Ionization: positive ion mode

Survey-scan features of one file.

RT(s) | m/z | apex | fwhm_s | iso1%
51 | 104.071 | 1.3e2 | 2 | -
52 | 149.067 | 1.0e2 | 3 | -
52 | 118.087 | 1.4e2 | 3 | -
53 | 219.028 | 3.0e2 | 4 | -
55 | 231.028 | 1.4e2 | 2 | -
55 | 263.018 | 5.2e2 | 6 | -
56 | 116.071 | 3.7e2 | 3 | -
56 | 652.217 | 1.0e2 | 3 | -
56 | 325.111 | 1.5e3 | 3 | -
56 | 543.135 | 1.4e3 | 3 | -
56 | 127.040 | 5.5e2 | 3 | -
56 | 343.126 | 5.1e2 | 4 | -
56 | 326.120 | 2.6e2 | 2 | -
56 | 527.160 | 2.6e2 | 4 | -
56 | 163.063 | 2.3e2 | 2 | -
56 | 505.176 | 2.2e2 | 3 | -
57 | 490.181 | 5.4e2 | 5 | -
57 | 707.229 | 3.4e2 | 4 | -
57 | 783.228 | 2.3e2 | 5 | -
58 | 365.106 | 9.0e2 | 6 | 17
58 | 382.083 | 8.5e2 | 6 | -
58 | 383.080 | 7.1e2 | 6 | -
58 | 723.201 | 4.3e2 | 5 | -
58 | 738.157 | 3.1e2 | 4 | -
58 | 476.164 | 1.9e2 | 4 | -
58 | 1065.312 | 1.4e2 | 4 | -
58 | 448.169 | 1.4e2 | 6 | -
58 | 739.169 | 1.4e2 | 4 | -
58 | 541.149 | 1.1e2 | 4 | -
59 | 836.138 | 1.0e2 | 5 | -
60 | 460.203 | 2.0e2 | 5 | -
61 | 118.088 | 1.6e2 | 3 | -
67 | 338.107 | 2.1e2 | 8 | -
71 | 338.101 | 1.9e2 | 4 | -
71 | 177.040 | 2.3e2 | 7 | -
72 | 141.019 | 1.5e2 | 7 | -
74 | 365.104 | 1.3e2 | 4 | -
77 | 118.088 | 1.8e2 | 5 | -
77 | 365.107 | 1.1e2 | 5 | -
78 | 348.071 | 2.1e2 | 4 | -
80 | 338.101 | 1.0e3 | 4 | -
85 | 150.060 | 1.8e2 | 5 | -
86 | 309.095 | 3.6e2 | 7 | -
86 | 310.091 | 1.9e2 | 6 | -
87 | 310.086 | 1.8e2 | 5 | -
88 | 308.082 | 1.9e3 | 3 | -
88 | 664.127 | 1.3e2 | 3 | -
89 | 169.017 | 1.4e2 | 4 | -
89 | 242.991 | 1.2e2 | 3 | -
90 | 139.005 | 1.5e2 | 4 | -
90 | 437.975 | 3.8e2 | 3 | -
90 | 215.022 | 2.5e2 | 3 | -
90 | 129.021 | 2.4e2 | 3 | -
99 | 165.055 | 2.9e2 | 7 | -
100 | 165.058 | 3.1e2 | 6 | -
102 | 123.046 | 1.9e2 | 8 | -
108 | 141.963 | 1.2e2 | 16 | -
113 | 165.057 | 2.8e2 | 3 | -
113 | 307.082 | 4.8e2 | 3 | -
114 | 101.024 | 2.0e2 | 3 | -
118 | 132.103 | 4.2e2 | 4 | 11
123 | 132.102 | 5.5e2 | 3 | 10
125 | 158.963 | 1.1e2 | 8 | -
128 | 158.967 | 1.4e2 | 8 | -
139 | 158.965 | 1.3e2 | 11 | -
153 | 166.085 | 5.9e2 | 3 | -
153 | 120.083 | 2.3e2 | 3 | -
159 | 404.151 | 1.6e2 | 2 | -
176 | 474.177 | 3.7e2 | 4 | -
177 | 319.139 | 2.4e2 | 3 | -
192 | 205.098 | 2.0e2 | 3 | -
199 | 158.963 | 1.6e2 | 4 | -
205 | 623.170 | 2.0e2 | 3 | -
205 | 354.012 | 2.5e2 | 3 | -
205 | 139.042 | 1.5e2 | 3 | -
211 | 158.965 | 1.6e2 | 29 | -
217 | 581.148 | 4.8e3 | 3 | 30
220 | 177.059 | 1.1e2 | 4 | -
220 | 467.123 | 1.8e2 | 4 | -
229 | 613.139 | 1.6e2 | 4 | -
231 | 406.166 | 2.5e2 | 8 | 23
231 | 408.176 | 2.2e2 | 4 | -
231 | 408.184 | 2.4e2 | 5 | -
232 | 581.147 | 5.2e3 | 3 | 33
232 | 603.134 | 3.1e2 | 6 | 29
233 | 565.153 | 3.9e3 | 2 | 31
236 | 612.168 | 4.0e3 | 3 | 27
236 | 633.148 | 4.0e2 | 4 | -
236 | 643.159 | 3.4e2 | 4 | -
236 | 664.071 | 2.3e2 | 4 | -
236 | 665.088 | 2.2e2 | 3 | -
236 | 1275.233 | 1.9e2 | 2 | -
240 | 158.965 | 1.7e2 | 16 | -
244 | 565.156 | 3.0e3 | 3 | 30
245 | 437.994 | 1.3e2 | 4 | -
245 | 677.141 | 1.8e2 | 2 | -
245 | 361.058 | 1.1e2 | 3 | -
246 | 340.074 | 8.9e2 | 3 | -
246 | 1068.110 | 1.4e2 | 3 | -
246 | 434.027 | 1.3e2 | 4 | -
248 | 449.107 | 2.3e3 | 4 | 31
250 | 566.162 | 1.7e3 | 3 | 26
250 | 587.138 | 3.0e2 | 3 | -
251 | 303.146 | 1.5e2 | 2 | -
254 | 235.176 | 1.3e3 | 3 | -
257 | 648.077 | 2.8e2 | 4 | -
258 | 596.173 | 4.1e3 | 3 | 26
258 | 617.151 | 5.4e2 | 3 | -
258 | 649.082 | 2.2e2 | 4 | -
260 | 480.227 | 3.8e2 | 3 | 29
263 | 779.184 | 2.7e2 | 3 | -
264 | 757.205 | 5.8e3 | 3 | 48
264 | 565.155 | 1.5e2 | 4 | -
265 | 787.215 | 4.4e3 | 3 | 38
265 | 626.184 | 4.2e3 | 4 | 26
265 | 482.246 | 2.1e2 | 4 | -
266 | 647.170 | 4.9e2 | 4 | 27
266 | 679.097 | 2.1e2 | 4 | -
266 | 809.190 | 1.0e2 | 4 | -
267 | 480.227 | 4.0e2 | 3 | -
271 | 595.178 | 2.0e2 | 5 | -
272 | 683.152 | 6.5e2 | 3 | -
273 | 433.119 | 4.6e2 | 3 | -
276 | 787.222 | 1.7e2 | 4 | -
278 | 347.170 | 2.8e2 | 3 | -
279 | 504.199 | 1.3e2 | 5 | -
280 | 757.205 | 5.3e2 | 3 | -
281 | 158.967 | 1.6e2 | 4 | -
282 | 147.048 | 1.8e2 | 3 | -
284 | 463.126 | 4.6e2 | 3 | -
285 | 449.113 | 4.6e2 | 4 | -
287 | 158.966 | 2.1e2 | 49 | -
291 | 801.233 | 6.5e3 | 3 | 36
292 | 741.211 | 5.2e3 | 4 | 37
292 | 772.222 | 3.9e3 | 4 | 28
292 | 493.137 | 1.1e3 | 3 | -
292 | 331.085 | 4.1e2 | 3 | -
293 | 771.207 | 1.2e4 | 2 | -
293 | 793.206 | 3.6e2 | 5 | -
295 | 655.194 | 4.2e2 | 3 | -
296 | 158.963 | 1.9e2 | 7 | -
300 | 671.190 | 2.0e2 | 4 | -
306 | 577.162 | 2.2e2 | 3 | -
307 | 625.181 | 2.5e2 | 3 | -
307 | 742.209 | 2.2e2 | 4 | -
308 | 741.211 | 5.9e2 | 3 | 43
308 | 317.033 | 1.6e2 | 5 | -
311 | 771.221 | 5.5e2 | 4 | -
316 | 859.194 | 2.3e2 | 3 | -
318 | 493.123 | 4.8e3 | 5 | -
318 | 494.137 | 1.6e3 | 4 | 23
318 | 985.268 | 1.5e3 | 3 | 46
318 | 353.089 | 2.0e2 | 4 | -
318 | 1038.172 | 1.6e2 | 5 | -
319 | 214.180 | 2.0e2 | 3 | -
319 | 1039.188 | 1.3e2 | 3 | -
320 | 463.130 | 3.2e2 | 3 | -
331 | 493.140 | 4.2e2 | 5 | -
331 | 831.241 | 3.9e2 | 4 | 43
332 | 689.213 | 7.6e2 | 4 | -
332 | 711.200 | 1.0e2 | 4 | -
339 | 719.234 | 1.2e2 | 6 | -
340 | 801.226 | 2.6e2 | 4 | -
340 | 158.965 | 2.5e2 | 61 | -
343 | 690.209 | 2.2e2 | 5 | -
343 | 689.215 | 7.8e2 | 4 | -
349 | 411.045 | 1.9e2 | 5 | -
361 | 130.970 | 1.1e2 | 68 | -
364 | 433.244 | 4.8e2 | 4 | -
364 | 271.193 | 2.9e2 | 4 | 19
364 | 504.176 | 2.1e2 | 4 | -
364 | 474.251 | 1.2e2 | 5 | -
364 | 473.235 | 4.1e2 | 4 | -
376 | 504.168 | 1.2e2 | 4 | -
377 | 271.191 | 1.3e2 | 5 | -
401 | 111.022 | 1.2e2 | 67 | -
443 | 158.964 | 3.1e2 | 82 | -
450 | 130.970 | 1.1e2 | 32 | 6
451 | 186.962 | 1.0e2 | 6 | -
462 | 161.135 | 1.8e2 | 6 | -
462 | 482.241 | 1.6e2 | 3 | -
462 | 269.083 | 1.0e2 | 5 | -
462 | 179.145 | 3.4e2 | 6 | -
463 | 279.096 | 1.4e2 | 6 | -
472 | 158.964 | 3.1e2 | 40 | -
472 | 186.964 | 1.1e2 | 10 | -
480 | 130.971 | 1.1e2 | 9 | -
488 | 158.964 | 3.1e2 | 107 | -
491 | 186.963 | 1.0e2 | 7 | -
499 | 130.970 | 1.2e2 | 20 | -
500 | 186.960 | 1.1e2 | 15 | -
521 | 130.969 | 1.0e2 | 44 | -
528 | 186.961 | 1.2e2 | 15 | -
541 | 186.965 | 1.0e2 | 3 | -
542 | 418.226 | 1.9e2 | 16 | -
543 | 387.183 | 3.2e2 | 10 | -
543 | 409.163 | 2.4e2 | 5 | -
545 | 409.168 | 2.1e2 | 6 | -
546 | 158.963 | 2.6e2 | 14 | -
552 | 387.177 | 2.3e2 | 4 | -
558 | 186.963 | 1.0e2 | 9 | -
560 | 112.017 | 1.0e2 | 29 | -
569 | 130.969 | 1.0e2 | 22 | -
583 | 112.018 | 1.0e2 | 27 | -
608 | 112.017 | 1.0e2 | 11 | -
609 | 158.965 | 2.4e2 | 54 | -
612 | 186.964 | 1.1e2 | 19 | 13
628 | 112.018 | 1.2e2 | 28 | -
651 | 112.018 | 1.2e2 | 20 | -
653 | 158.966 | 1.9e2 | 55 | -
655 | 186.965 | 1.0e2 | 5 | -
686 | 112.019 | 1.5e2 | 40 | -
699 | 158.966 | 1.3e2 | 24 | -
712 | 184.990 | 1.0e2 | 15 | -
724 | 158.963 | 1.1e2 | 5 | -
727 | 184.989 | 1.1e2 | 13 | -
728 | 158.968 | 1.2e2 | 5 | -
731 | 357.263 | 1.3e2 | 10 | -
733 | 357.268 | 1.5e2 | 8 | -
733 | 401.292 | 1.4e2 | 22 | -
737 | 158.967 | 1.1e2 | 20 | -
752 | 184.987 | 1.1e2 | 4 | -
753 | 182.974 | 1.0e2 | 4 | -
758 | 158.964 | 1.0e2 | 7 | 9
759 | 184.989 | 1.3e2 | 4 | -
760 | 182.971 | 1.0e2 | 11 | -
775 | 223.994 | 1.0e2 | 14 | -
788 | 182.971 | 1.3e2 | 5 | 18
790 | 186.981 | 1.0e2 | 7 | -
793 | 182.967 | 1.2e2 | 6 | -
797 | 184.990 | 1.3e2 | 3 | -
802 | 223.994 | 1.1e2 | 8 | -
803 | 182.972 | 1.3e2 | 9 | -
807 | 184.989 | 1.5e2 | 7 | -
807 | 182.969 | 1.2e2 | 7 | -
812 | 223.992 | 1.2e2 | 7 | -
820 | 112.017 | 2.3e2 | 5 | -
825 | 223.993 | 1.4e2 | 8 | -
827 | 182.973 | 1.4e2 | 7 | -
838 | 223.995 | 1.5e2 | 9 | -
838 | 184.990 | 1.7e2 | 30 | -
847 | 182.968 | 1.4e2 | 9 | -
848 | 223.990 | 1.3e2 | 10 | -
855 | 223.993 | 1.3e2 | 10 | -
862 | 184.991 | 1.9e2 | 11 | -
864 | 182.969 | 1.5e2 | 10 | -
869 | 223.989 | 1.3e2 | 6 | -
877 | 184.990 | 1.9e2 | 16 | -
877 | 182.971 | 1.4e2 | 12 | -
886 | 223.990 | 1.3e2 | 9 | -
893 | 143.965 | 1.0e2 | 4 | -
901 | 182.966 | 1.7e2 | 3 | -
901 | 186.987 | 1.2e2 | 4 | -
904 | 223.994 | 1.9e2 | 18 | -
904 | 112.522 | 1.2e2 | 8 | -
904 | 538.528 | 1.0e2 | 4 | -
905 | 186.984 | 1.4e2 | 9 | -
906 | 111.524 | 2.1e2 | 49 | -
907 | 184.990 | 2.9e2 | 46 | -
909 | 112.017 | 5.9e2 | 55 | -
909 | 182.972 | 2.1e2 | 4 | -
909 | 524.524 | 1.2e2 | 7 | -
909 | 141.970 | 1.4e2 | 9 | -
909 | 536.519 | 1.2e2 | 8 | -
910 | 100.511 | 2.2e2 | 40 | -
911 | 143.961 | 1.2e2 | 9 | -
911 | 578.569 | 1.1e2 | 7 | -
911 | 110.020 | 1.1e2 | 26 | -
912 | 143.965 | 1.4e2 | 8 | -
912 | 112.521 | 1.3e2 | 32 | -
912 | 550.534 | 1.4e2 | 6 | -
912 | 564.558 | 1.3e2 | 4 | -
912 | 113.018 | 1.2e2 | 24 | -
913 | 576.553 | 1.2e2 | 5 | -
914 | 111.017 | 1.1e3 | 64 | -
915 | 548.525 | 1.2e2 | 4 | -
915 | 620.612 | 1.0e2 | 11 | -
916 | 550.541 | 1.4e2 | 8 | -
917 | 574.541 | 9.9e1 | 4 | -
918 | 182.970 | 2.0e2 | 7 | -
918 | 536.522 | 1.4e2 | 10 | -
918 | 186.984 | 1.4e2 | 16 | -
918 | 143.964 | 1.2e2 | 29 | -
918 | 526.540 | 1.1e2 | 4 | -
918 | 223.995 | 1.6e2 | 3 | -
919 | 608.614 | 1.2e2 | 7 | -
919 | 546.503 | 1.1e2 | 3 | -
920 | 538.533 | 1.4e2 | 7 | -
920 | 636.632 | 1.0e2 | 10 | -
921 | 588.556 | 1.0e2 | 8 | -
921 | 223.990 | 1.6e2 | 7 | -
921 | 592.591 | 1.1e2 | 5 | -
922 | 620.607 | 1.1e2 | 4 | -
922 | 522.503 | 1.5e2 | 10 | -
922 | 548.520 | 1.3e2 | 5 | -
922 | 604.584 | 1.1e2 | 5 | -
923 | 576.550 | 1.4e2 | 7 | 57
923 | 590.569 | 1.3e2 | 8 | -
924 | 182.974 | 1.7e2 | 6 | -
924 | 574.546 | 1.0e2 | 7 | -
925 | 538.540 | 1.7e2 | 11 | -
925 | 578.563 | 1.4e2 | 6 | -
925 | 508.495 | 1.1e2 | 6 | -
925 | 540.543 | 1.3e2 | 3 | -
926 | 606.601 | 1.2e2 | 8 | 56
927 | 536.520 | 1.8e2 | 8 | -
927 | 564.547 | 1.7e2 | 5 | -
927 | 592.575 | 1.6e2 | 8 | -
927 | 594.600 | 1.4e2 | 8 | -
927 | 616.581 | 1.1e2 | 10 | -
927 | 534.499 | 1.2e2 | 4 | -
927 | 113.017 | 1.0e2 | 2 | -
928 | 548.529 | 1.4e2 | 5 | -
928 | 588.558 | 1.2e2 | 9 | -
928 | 632.618 | 1.1e2 | 7 | -
928 | 560.528 | 1.1e2 | 6 | -
929 | 526.534 | 1.3e2 | 14 | -
929 | 646.642 | 1.1e2 | 4 | -
929 | 524.524 | 1.4e2 | 12 | -
929 | 620.614 | 1.3e2 | 5 | -
929 | 608.608 | 1.2e2 | 4 | -
929 | 618.595 | 1.1e2 | 4 | -
930 | 512.521 | 1.2e2 | 10 | -
930 | 610.617 | 1.1e2 | 3 | -
930 | 113.020 | 1.0e2 | 4 | -
931 | 552.549 | 1.9e2 | 6 | -
931 | 590.577 | 1.5e2 | 5 | -
931 | 636.647 | 1.2e2 | 4 | -
933 | 648.644 | 1.1e2 | 5 | -
933 | 604.582 | 1.4e2 | 5 | -
934 | 576.551 | 1.8e2 | 6 | -
934 | 186.984 | 1.2e2 | 9 | -
934 | 184.991 | 2.2e2 | 8 | -
934 | 554.568 | 1.3e2 | 4 | -
934 | 510.506 | 1.2e2 | 11 | -
934 | 646.627 | 1.1e2 | 4 | -
935 | 540.559 | 1.5e2 | 3 | -
935 | 522.503 | 1.3e2 | 10 | -
936 | 602.568 | 1.1e2 | 10 | -
936 | 578.560 | 1.8e2 | 7 | -
937 | 564.556 | 2.0e2 | 9 | -
937 | 606.596 | 1.5e2 | 11 | -
937 | 634.628 | 1.3e2 | 5 | -
938 | 384.351 | 1.9e2 | 5 | -
938 | 608.616 | 1.6e2 | 9 | -
938 | 604.575 | 1.4e2 | 3 | -
938 | 536.522 | 1.5e2 | 3 | -
938 | 574.542 | 1.3e2 | 10 | -
938 | 618.607 | 1.3e2 | 4 | -
938 | 650.656 | 1.1e2 | 5 | -
939 | 548.518 | 1.4e2 | 8 | -
939 | 620.622 | 1.3e2 | 6 | -
939 | 548.528 | 1.4e2 | 9 | -
939 | 534.505 | 1.2e2 | 14 | -
940 | 620.617 | 1.6e2 | 4 | -
940 | 582.595 | 1.2e2 | 4 | -
940 | 338.347 | 2.1e2 | 7 | -
940 | 632.621 | 1.2e2 | 8 | -
940 | 560.520 | 1.1e2 | 10 | -
940 | 646.627 | 1.0e2 | 4 | -
941 | 406.332 | 4.4e2 | 9 | 28
941 | 554.571 | 1.7e2 | 5 | -
941 | 674.661 | 1.0e2 | 8 | -
942 | 536.528 | 1.7e2 | 3 | -
942 | 562.536 | 1.7e2 | 20 | -
942 | 602.571 | 1.3e2 | 3 | -
942 | 182.973 | 1.1e2 | 7 | -
942 | 596.608 | 1.3e2 | 7 | -
943 | 580.583 | 2.0e2 | 20 | -
943 | 538.539 | 1.9e2 | 12 | -
943 | 574.538 | 1.3e2 | 7 | -
944 | 560.523 | 1.0e2 | 11 | -
945 | 616.586 | 1.1e2 | 14 | -
945 | 550.540 | 1.8e2 | 25 | -
945 | 554.565 | 1.8e2 | 4 | -
946 | 604.592 | 1.7e2 | 4 | -
946 | 522.511 | 1.3e2 | 7 | -
946 | 650.640 | 1.1e2 | 4 | -
946 | 524.511 | 1.4e2 | 5 | -
946 | 610.618 | 1.3e2 | 9 | -
946 | 510.509 | 1.2e2 | 6 | -
946 | 567.555 | 1.0e2 | 3 | -
946 | 512.523 | 1.0e2 | 6 | -
947 | 590.569 | 1.9e2 | 8 | -
947 | 646.639 | 1.3e2 | 6 | -
948 | 538.537 | 1.9e2 | 15 | -
948 | 620.619 | 1.6e2 | 6 | -
948 | 608.608 | 1.6e2 | 9 | -
948 | 648.648 | 1.4e2 | 4 | -
948 | 602.569 | 1.4e2 | 4 | -
949 | 606.601 | 1.9e2 | 8 | -
949 | 622.629 | 1.6e2 | 19 | -
949 | 548.523 | 1.4e2 | 7 | -
949 | 630.606 | 1.2e2 | 4 | -
949 | 688.682 | 1.0e2 | 7 | -
949 | 578.569 | 2.3e2 | 23 | -
949 | 564.554 | 2.1e2 | 10 | -
950 | 567.577 | 1.1e2 | 4 | -
950 | 550.533 | 1.8e2 | 9 | -
951 | 590.570 | 2.0e2 | 22 | -
